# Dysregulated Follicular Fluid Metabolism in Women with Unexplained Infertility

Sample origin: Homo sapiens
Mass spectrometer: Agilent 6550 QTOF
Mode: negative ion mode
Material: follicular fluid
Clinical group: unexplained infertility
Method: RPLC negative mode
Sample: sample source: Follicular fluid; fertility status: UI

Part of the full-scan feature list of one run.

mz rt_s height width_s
625.4982 627 1.3e4 21
525.4451 627 1.2e4 27
611.4312 627 7.3e3 24
577.4787 630 2.1e5 21
551.4634 630 1.6e5 21
975.1949 630 2.8e4 21
529.4211 630 1.5e4 21
581.5007 630 1.0e4 21
609.4145 630 7.2e3 18
695.4409 630 6.6e3 24
896.5785 633 1.5e4 22
531.4357 633 1.4e4 22
707.4816 633 1.2e4 25
717.5103 633 9.3e3 18
599.4603 633 8.0e3 27
734.5282 637 1.3e4 14
609.5019 637 1.1e4 19
533.4504 637 7.3e3 22
557.4528 641 1.2e5 22
709.4989 641 6.7e4 22
719.5280 641 6.0e4 19
559.4668 641 5.5e4 23
659.5066 641 2.0e4 25
745.5443 645 2.1e5 19
735.5161 645 2.0e5 19
685.5224 645 4.5e4 23
611.5188 645 1.8e4 19
647.4939 645 7.5e3 16
737.5298 649 4.0e5 24
762.5019 649 2.6e4 23
733.5397 649 1.5e4 24
561.4806 649 1.4e4 24
714.5010 649 1.3e4 34
747.5591 652 4.3e5 23
722.5069 652 8.8e4 19
687.5381 652 7.9e4 23
763.5367 652 2.3e4 27
764.5242 652 1.5e4 42
698.5060 652 1.3e4 19
773.5690 657 2.3e4 33
772.5226 657 1.6e4 20
769.5140 657 1.2e4 15
824.5362 657 9.2e3 30
465.2996 661 3.2e4 26
721.5097 661 1.2e4 18
800.5341 661 9.5e3 42
600.5247 661 7.2e3 23
826.5536 664 2.2e5 31
750.5378 664 1.2e5 18
816.5247 664 1.2e5 31
766.5326 664 5.0e4 26
840.5241 664 4.7e4 31
742.5322 664 4.1e4 31
774.5386 664 3.3e4 18
726.5362 664 2.1e4 18
790.5305 664 2.0e4 26
776.5480 664 2.0e4 17
509.3258 664 1.7e4 21
729.5178 664 8.9e3 18
844.6336 664 7.7e3 23
802.5539 668 3.6e5 30
792.5255 668 1.8e5 35
850.5526 668 8.7e4 31
682.5820 668 9.8e3 17
716.5148 668 6.8e3 38
828.5662 675 1.1e5 35
857.5105 675 4.6e4 23
833.5106 675 3.9e4 23
810.5531 675 1.1e4 31
835.5251 678 3.8e4 24
859.5232 678 2.2e4 28
883.5249 678 1.5e4 28
812.5702 678 1.4e4 28
778.5536 678 1.4e4 32
838.5841 678 1.2e4 32
804.5663 683 1.4e5 36
861.5410 683 9.1e4 25
775.5857 683 1.9e4 43
744.5442 683 1.1e4 43
765.5504 683 1.1e4 62
885.5421 687 3.6e5 25
854.5830 687 1.1e5 25
844.5536 687 5.4e4 28
878.5816 687 2.5e4 28
909.5395 687 1.2e4 28
911.5525 687 6.6e3 28
830.5836 692 2.1e5 25
820.5542 692 1.2e5 28
868.5530 692 1.4e4 28
770.5585 692 1.2e4 38
840.5996 692 8.4e3 28
801.6005 692 6.6e3 42
846.5629 696 3.6e4 28
803.6177 700 1.5e4 28
855.6473 703 3.7e4 34
829.6329 703 2.6e4 40
793.5863 703 1.4e4 34
946.8221 703 8.5e3 19
845.6219 706 3.6e4 28
819.6042 706 2.5e4 35
843.6451 711 9.1e3 42
857.6654 727 8.9e4 53
821.6179 727 5.8e4 73
831.6472 727 4.4e4 53
797.6427 727 9.5e3 73
847.6364 731 1.1e5 70
960.7310 731 1.0e4 32
986.7451 731 9.2e3 32
835.6346 737 2.9e4 72
988.7603 737 1.1e4 38
859.6794 742 6.2e4 62
849.6483 748 1.2e5 77
799.6575 748 8.1e3 72
907.6019 767 1.1e4 81
742.5292 865 6.6e3 277
818.5302 876 2.5e4 256
842.5269 876 9.5e3 256
850.5502 876 8.2e3 227
840.5209 881 1.5e4 256
844.5503 886 2.1e4 248
816.5215 890 3.1e4 256
792.5224 896 5.6e4 256
820.5501 896 3.8e4 256
796.5346 896 1.0e4 256
831.5836 896 9.1e3 214
819.5343 901 1.1e4 261
845.5558 901 1.1e4 256
841.5240 907 8.1e3 256
822.5560 918 1.6e4 251
846.5585 918 1.2e4 252
573.4873 918 7.6e3 260
852.4845 918 6.9e3 229
821.5551 928 1.8e4 241
850.4821 934 7.7e3 234
795.5305 944 1.6e4 247
298.9914 944 6.7e3 164
166.8311 960 9.7e3 224
571.4897 965 2.1e4 286
599.5205 971 1.8e4 244
144.8663 982 2.7e4 126
128.8887 982 6.6e3 189
146.8634 986 2.5e4 74
162.8356 992 1.3e5 305
847.6274 997 2.0e4 124
316.9875 997 7.0e3 261
885.5389 1002 2.8e4 18
116.9927 1002 1.6e4 247
228.9869 1002 1.5e4 54
418.9914 1002 1.4e4 28
322.9915 1002 1.4e4 54
390.9910 1002 1.3e4 28
400.9948 1002 1.3e4 32
372.9934 1002 1.2e4 32
348.9889 1002 1.2e4 28
264.9875 1002 1.1e4 251
436.9936 1002 1.1e4 32
398.9912 1002 1.1e4 65
342.9892 1002 1.1e4 227
328.9846 1002 1.1e4 22
240.9866 1002 1.1e4 28
450.9956 1002 1.0e4 176
472.9950 1002 1.0e4 160
504.9968 1002 1.0e4 70
338.9943 1002 1.0e4 222
454.9944 1002 1.0e4 28
382.9938 1002 9.9e3 70
334.9906 1002 9.8e3 227
412.9948 1002 9.7e3 165
360.9910 1002 9.7e3 170
438.9950 1002 9.7e3 186
404.9955 1002 9.6e3 191
378.9903 1002 9.5e3 222
362.9941 1002 9.3e3 96
330.9913 1002 9.1e3 256
861.5371 1002 9.1e3 18
284.9914 1002 9.0e3 206
482.9979 1002 9.0e3 176
388.9941 1002 9.0e3 191
448.9956 1002 9.0e3 247
500.9971 1002 9.0e3 176
396.9926 1002 8.9e3 247
272.9918 1002 8.8e3 38
414.9940 1002 8.8e3 247
410.9927 1002 8.8e3 227
310.9879 1002 8.7e3 33
522.9963 1002 8.6e3 191
480.9956 1002 8.5e3 160
532.9993 1002 8.5e3 160
452.9939 1002 8.4e3 247
518.9988 1002 8.4e3 133
252.9882 1002 8.4e3 206
462.9968 1002 8.2e3 227
314.9882 1002 8.1e3 160
486.9979 1002 8.1e3 236
428.9942 1002 8.1e3 256
845.6205 1002 8.1e3 227
296.9920 1002 8.1e3 256
488.9958 1002 8.1e3 196
551.0010 1002 8.0e3 227
346.9916 1002 8.0e3 247
474.9951 1002 8.0e3 217
420.9956 1002 7.9e3 236
442.9946 1002 7.9e3 247
512.9981 1002 7.8e3 236
478.9965 1002 7.8e3 175
536.9996 1002 7.7e3 201
370.9935 1002 7.7e3 251
320.9899 1002 7.6e3 124
583.0025 1002 7.5e3 191
605.0000 1002 7.5e3 186
470.9958 1002 7.5e3 251
515.0000 1002 7.5e3 247
214.9904 1002 7.4e3 251
565.0016 1002 7.4e3 251
540.9968 1002 7.4e3 149
484.9959 1002 7.3e3 256
524.9927 1002 7.3e3 22
619.0031 1002 7.3e3 222
547.0003 1002 7.2e3 241
492.9959 1002 7.2e3 261
444.9970 1002 7.1e3 252
669.0031 1002 7.1e3 25
344.9931 1002 7.1e3 271
426.9947 1002 7.1e3 270
510.9974 1002 7.0e3 241
545.0008 1002 7.0e3 251
548.9984 1002 7.0e3 241
587.0002 1002 7.0e3 247
569.0016 1002 6.9e3 252
528.9989 1002 6.9e3 251
665.0049 1002 6.8e3 146
506.9923 1002 6.8e3 38
599.0000 1002 6.8e3 227
637.0019 1002 6.8e3 236
591.0022 1002 6.7e3 252
516.9975 1002 6.7e3 232
460.9956 1002 6.6e3 261
701.0062 1002 6.6e3 213
563.0011 1002 6.6e3 251
615.0037 1002 6.6e3 256
561.0007 1002 6.6e3 261
502.9969 1002 6.6e3 256
520.9975 1002 6.5e3 251
581.0004 1002 6.5e3 266
496.9989 1002 6.5e3 261
601.0035 1002 6.5e3 251
494.9991 1002 6.5e3 277
311.1636 1006 6.6e4 17
473.2761 1006 6.5e4 17
325.1790 1006 6.0e4 17
242.9825 1006 3.8e4 22
180.9857 1006 3.6e4 22
265.1429 1006 3.1e4 17
192.9856 1006 3.0e4 22
204.9859 1006 2.9e4 22
254.9827 1006 2.8e4 22
339.1941 1006 2.5e4 17
367.1530 1006 2.5e4 17
266.9830 1006 2.4e4 22
230.9840 1006 2.3e4 28
218.9846 1006 2.2e4 22
297.1477 1006 2.2e4 17
130.9894 1006 2.1e4 22
216.9859 1006 2.0e4 22
292.9816 1006 1.9e4 22
286.9874 1006 1.7e4 22
268.9855 1006 1.7e4 22
369.1671 1006 1.7e4 17
358.9897 1006 1.6e4 22
336.9883 1006 1.6e4 28
356.9898 1006 1.5e4 28
298.9888 1006 1.5e4 22
170.9841 1006 1.5e4 28
324.9874 1006 1.5e4 28
236.9869 1006 1.5e4 22
368.9897 1006 1.5e4 22
374.9864 1006 1.4e4 22
308.9906 1006 1.4e4 28
340.9901 1006 1.4e4 124
300.9905 1006 1.4e4 22
318.9882 1006 1.4e4 22
248.9878 1006 1.4e4 22
220.9810 1006 1.3e4 38
326.9868 1006 1.3e4 22
293.1735 1006 1.3e4 22
354.9871 1006 1.3e4 22
232.9818 1006 1.3e4 28
290.9827 1006 1.3e4 25
386.9892 1006 1.3e4 22
380.9903 1006 1.3e4 22
422.9956 1006 1.3e4 22
196.9828 1006 1.2e4 22
350.9931 1006 1.2e4 28
306.9906 1006 1.2e4 32
278.9843 1006 1.2e4 32
250.9915 1006 1.2e4 22
224.9917 1006 1.2e4 38
244.9845 1006 1.2e4 25
262.9902 1006 1.2e4 22
440.9901 1006 1.1e4 28
408.9884 1006 1.1e4 22
194.9851 1006 1.1e4 22
276.9882 1006 1.1e4 28
270.9790 1006 1.1e4 28
302.9863 1006 1.1e4 191
168.9874 1006 1.1e4 22
154.9893 1006 1.1e4 128
416.9937 1006 1.1e4 241
430.9932 1006 1.0e4 165
162.9954 1006 1.0e4 39
366.9876 1006 1.0e4 32
468.9944 1006 1.0e4 70
332.9911 1006 1.0e4 107
142.9892 1006 1.0e4 22
406.9905 1006 1.0e4 38
384.9924 1006 1.0e4 191
432.9939 1006 1.0e4 28
226.9910 1006 9.9e3 28
294.9842 1006 9.7e3 31
200.9939 1006 9.6e3 22
490.9940 1006 9.5e3 180
178.9899 1006 9.5e3 191
458.9901 1006 9.4e3 17
394.9937 1006 9.2e3 227
208.9815 1006 9.2e3 28
554.9985 1006 9.2e3 28
434.9936 1006 9.1e3 241
456.9951 1006 9.1e3 191
464.9973 1006 9.0e3 241
352.9888 1006 9.0e3 201
186.9931 1006 8.9e3 32
312.9930 1006 8.7e3 128
274.9895 1006 8.6e3 65
364.9920 1006 8.5e3 186
146.9843 1006 8.3e3 22
260.9910 1006 8.2e3 191
402.9932 1006 8.2e3 241
508.9967 1006 8.2e3 256
572.9994 1006 8.0e3 196
158.8429 1006 7.8e3 298
446.9963 1006 7.8e3 248
854.5768 1006 7.6e3 70
530.9983 1006 7.4e3 266
498.9971 1006 7.3e3 266
256.9981 1006 6.9e3 41
198.9912 1006 6.5e3 144
202.9904 1006 6.5e3 251
197.8045 1010 8.1e5 51
195.8075 1010 6.7e5 51
199.8012 1010 3.7e5 43
160.8384 1010 1.5e5 301
201.7978 1010 6.8e4 50
174.8357 1010 4.9e4 17
172.8388 1010 4.8e4 17
116.9254 1010 4.1e4 26
153.8652 1010 3.9e4 17
193.8113 1010 3.3e4 50
737.5267 1010 3.3e4 43
155.8621 1010 2.2e4 17
134.8912 1010 2.1e4 22
115.9178 1010 1.8e4 21
747.5560 1010 1.7e4 27
198.8041 1010 1.4e4 46
176.8328 1010 1.4e4 17
196.8071 1010 1.1e4 56
136.8886 1010 8.0e3 22
558.3243 1014 8.7e4 22
568.3546 1014 5.2e4 22
508.3340 1014 4.5e4 22
220.8507 1014 8.3e3 29
530.2959 1019 3.0e5 22
480.3036 1019 2.2e5 22
540.3243 1019 2.0e5 22
554.2950 1019 6.8e4 22
556.3045 1019 5.1e4 22
564.3233 1019 4.6e4 22
504.3026 1019 4.3e4 22
185.8711 1019 4.2e4 33
221.8468 1019 3.0e4 29
566.3378 1019 2.8e4 22
187.8682 1019 2.4e4 33
229.8776 1019 2.4e4 29
578.2939 1019 2.3e4 22
506.3174 1019 2.1e4 22
588.3223 1019 1.4e4 22
231.8745 1019 1.4e4 29
528.2989 1019 1.3e4 22
588.2534 1019 1.2e4 25
184.8744 1019 1.1e4 36
228.8808 1019 1.1e4 50
255.2281 1019 8.6e3 22
592.2927 1019 8.5e3 26
225.8410 1019 8.1e3 39
186.8713 1019 7.5e3 29
602.2933 1019 7.0e3 18
230.8781 1019 6.9e3 29
142.9458 1050 6.7e3 25
156.9517 1052 9.5e3 36
174.9180 1052 6.8e3 37
184.9464 1052 6.7e3 40
